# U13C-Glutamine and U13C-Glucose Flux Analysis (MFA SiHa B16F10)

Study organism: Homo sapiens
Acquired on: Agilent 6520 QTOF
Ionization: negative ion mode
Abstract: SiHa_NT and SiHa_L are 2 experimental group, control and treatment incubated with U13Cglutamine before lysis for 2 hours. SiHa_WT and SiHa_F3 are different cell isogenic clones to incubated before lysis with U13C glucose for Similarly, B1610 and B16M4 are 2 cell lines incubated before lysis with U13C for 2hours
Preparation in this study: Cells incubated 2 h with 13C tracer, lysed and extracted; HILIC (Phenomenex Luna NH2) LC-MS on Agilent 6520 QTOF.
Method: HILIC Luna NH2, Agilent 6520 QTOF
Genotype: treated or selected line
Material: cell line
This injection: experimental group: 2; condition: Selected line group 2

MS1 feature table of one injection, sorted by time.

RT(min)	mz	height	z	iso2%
16.91	475.300	1.2e3	-	-
16.92	617.161	1.7e3	-	-
16.92	305.067	1.5e3	-	-
16.92	618.164	1.3e3	1	-
16.92	198.910	1.2e3	-	-
16.92	208.070	1.2e3	-	-
16.94	633.126	1.7e3	1	86
16.94	459.306	1.1e3	-	-
16.96	195.033	1.3e3	-	-
16.97	461.287	1.1e3	-	-
16.99	616.159	2.8e3	-	-
16.99	636.135	1.3e3	-	-
16.99	637.138	1.1e3	-	-
17.01	134.972	1.9e3	-	-
17.02	364.888	1.0e3	-	-
17.04	370.868	1.4e3	-	-
17.04	311.092	1.2e3	-	-
17.04	335.903	1.0e3	-	-
17.07	691.976	1.9e3	-	-
17.07	385.155	1.8e3	2	-
17.07	449.184	1.6e3	-	-
17.07	311.094	1.5e3	-	-
17.09	338.891	1.4e3	-	-
17.09	474.837	1.1e3	-	-
17.11	254.955	1.4e3	-	-
17.11	412.827	1.0e3	-	-
17.12	370.862	1.5e3	-	-
17.14	309.086	3.0e3	-	-
17.14	310.088	2.3e3	-	-
17.14	236.908	1.9e3	-	-
17.14	305.061	1.7e3	-	-
17.14	337.896	1.3e3	-	-
17.14	211.076	1.3e3	-	-
17.14	392.840	9.5e2	-	-
17.16	390.863	2.6e3	-	-
17.16	254.913	2.2e3	-	-
17.16	96.970	2.0e3	-	-
17.16	658.231	2.0e3	1	-
17.16	198.920	1.9e3	-	-
17.16	436.970	1.5e3	1	-
17.16	272.092	1.1e3	-	-
17.17	214.933	2.5e3	-	-
17.17	118.951	2.3e3	-	-
17.17	291.031	2.1e3	-	-
17.17	195.031	2.1e3	-	-
17.17	432.821	1.3e3	-	-
17.17	158.943	1.1e3	-	-
17.19	372.859	2.5e3	-	-
17.19	235.914	1.6e3	-	-
17.19	296.878	1.3e3	-	-
17.19	408.876	1.3e3	-	-
17.21	396.863	1.9e3	-	-
17.21	334.868	1.8e3	-	-
17.21	376.851	1.2e3	-	-
17.21	398.855	1.2e3	-	-
17.21	374.850	1.1e3	-	-
17.21	253.920	1.1e3	-	-
17.21	316.876	9.4e2	-	-
17.22	175.947	1.7e3	-	-
17.22	212.909	1.4e3	-	-
17.22	276.891	1.4e3	-	-
17.22	254.956	1.3e3	-	-
17.22	261.070	9.7e2	-	-
17.24	256.895	3.3e3	-	-
17.26	230.913	9.9e2	-	-
17.29	332.851	1.5e3	-	-
17.32	479.142	9.5e2	-	-
17.34	428.837	1.7e3	-	-
17.34	459.308	9.5e2	-	-
17.36	157.123	1.3e3	-	-
17.36	330.884	1.1e3	-	-
17.36	459.302	1.0e3	-	-
17.37	275.103	1.3e3	-	-
17.37	177.044	1.1e3	-	-
17.39	150.937	1.5e3	-	-
17.39	254.885	1.4e3	-	-
17.41	271.099	1.3e3	-	-
17.41	216.864	1.2e3	-	-
17.42	220.891	1.4e3	-	-
17.42	311.993	1.1e3	-	-
17.42	337.900	9.5e2	-	-
17.44	138.912	2.7e3	-	-
17.44	197.906	2.1e3	-	-
17.44	136.892	1.5e3	-	-
17.44	160.894	1.3e3	-	-
17.47	154.884	2.0e3	-	-
17.47	236.951	1.9e3	-	-
17.47	275.882	1.6e3	-	-
17.47	430.831	9.5e2	-	-
17.49	367.065	1.4e3	-	-
17.49	285.082	1.3e3	-	-
17.49	248.869	1.3e3	-	-
17.49	247.060	1.1e3	-	-
17.51	351.860	3.0e3	-	-
17.51	362.050	9.8e2	-	-
17.52	234.917	2.3e3	-	-
17.52	188.902	1.2e3	-	-
17.52	325.006	9.9e2	-	-
17.54	150.941	1.7e3	-	-
17.54	214.923	1.3e3	-	-
